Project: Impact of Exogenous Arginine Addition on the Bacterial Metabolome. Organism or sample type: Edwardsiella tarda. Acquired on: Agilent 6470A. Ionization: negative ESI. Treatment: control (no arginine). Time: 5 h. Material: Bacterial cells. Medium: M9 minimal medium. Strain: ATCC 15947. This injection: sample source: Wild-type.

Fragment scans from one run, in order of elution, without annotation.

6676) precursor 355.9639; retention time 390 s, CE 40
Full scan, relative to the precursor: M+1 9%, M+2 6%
```text
77.9642 [29]
82.9595 [15]
218.9855 [29]
240.9874 [13]
266.9853 [19]
268.9824 [12]
276.9881 [16]
290.9843 [8]
296.9970 [12]
297.9584 [48]
315.9869 [10]
316.9796 [35]
336.9876 [24]
355.9625 [100]
```

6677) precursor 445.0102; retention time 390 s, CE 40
```text
240.9881 [37]
252.9875 [56]
276.9887 [41]
280.9838 [31]
288.9871 [46]
290.9859 [44]
300.9921 [33]
314.9874 [32]
316.9850 [32]
344.9961 [37]
364.9813 [100]
384.9914 [75]
404.9837 [62]
424.9949 [69]
```

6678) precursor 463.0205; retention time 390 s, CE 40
```text
295.2641 [100]
```

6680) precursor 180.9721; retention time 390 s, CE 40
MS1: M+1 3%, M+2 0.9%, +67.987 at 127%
```text
68.9944 [4]
92.9187 [3]
112.9844 [100]
161.0012 [3]
```

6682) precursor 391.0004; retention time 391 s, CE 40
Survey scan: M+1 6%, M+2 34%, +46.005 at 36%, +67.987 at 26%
```text
216.9887 [31]
262.9916 [16]
264.9882 [28]
266.9853 [100]
286.9914 [50]
290.9825 [21]
302.9847 [58]
304.9804 [16]
307.0005 [19]
310.9914 [16]
330.9770 [53]
350.9843 [63]
358.9896 [14]
370.9906 [57]
```

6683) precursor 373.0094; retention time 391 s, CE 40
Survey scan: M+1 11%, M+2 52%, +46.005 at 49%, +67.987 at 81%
```text
216.9883 [40]
219.1397 [44]
228.9885 [63]
232.1082 [47]
248.9946 [48]
264.9877 [72]
266.9862 [69]
269.0035 [34]
284.9991 [29]
292.9813 [67]
304.9866 [29]
312.9884 [79]
332.9919 [66]
352.9801 [100]
```

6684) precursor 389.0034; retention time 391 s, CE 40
```text
92.9945 [19]
216.9889 [20]
252.9879 [42]
264.9874 [24]
280.9795 [27]
288.9871 [49]
300.9868 [30]
302.9855 [23]
304.9792 [25]
308.9956 [45]
328.9803 [100]
340.9798 [25]
348.9888 [74]
368.9913 [58]
```

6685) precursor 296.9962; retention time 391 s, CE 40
```text
116.9943 [5]
140.9944 [7]
178.9913 [5]
180.9884 [11]
190.9911 [12]
226.9925 [5]
228.9885 [39]
230.9857 [5]
236.9957 [6]
240.9885 [4]
248.9959 [19]
256.9824 [52]
276.9891 [56]
296.9963 [100]
```

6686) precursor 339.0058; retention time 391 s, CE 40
```text
92.9946 [21]
96.9588 [33]
116.9943 [20]
202.9931 [17]
230.9848 [20]
232.9830 [19]
238.9917 [21]
250.9930 [28]
254.9844 [30]
259.0021 [17]
278.9832 [100]
290.9848 [55]
298.9921 [70]
318.9846 [66]
```

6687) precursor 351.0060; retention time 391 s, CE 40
```text
178.9906 [16]
214.9931 [15]
216.9884 [32]
219.1703 [17]
240.9882 [20]
244.9832 [18]
250.9928 [17]
262.9906 [15]
264.9888 [16]
266.9844 [25]
290.9844 [100]
302.9842 [27]
310.9917 [55]
330.9913 [54]
```

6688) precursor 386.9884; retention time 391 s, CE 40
```text
216.9888 [39]
218.9720 [38]
222.9980 [36]
240.9879 [39]
251.1263 [87]
278.9868 [25]
282.9807 [50]
286.9915 [25]
290.9851 [35]
306.9833 [39]
318.9777 [34]
326.9825 [91]
346.9900 [78]
366.9867 [100]
```

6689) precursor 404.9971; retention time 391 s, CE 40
```text
200.8802 [27]
240.9883 [85]
260.9949 [57]
276.9878 [40]
278.9829 [31]
281.0025 [55]
296.9957 [25]
301.0094 [25]
304.9805 [29]
324.9891 [58]
344.9934 [40]
364.9827 [64]
384.9908 [64]
404.9931 [100]
```
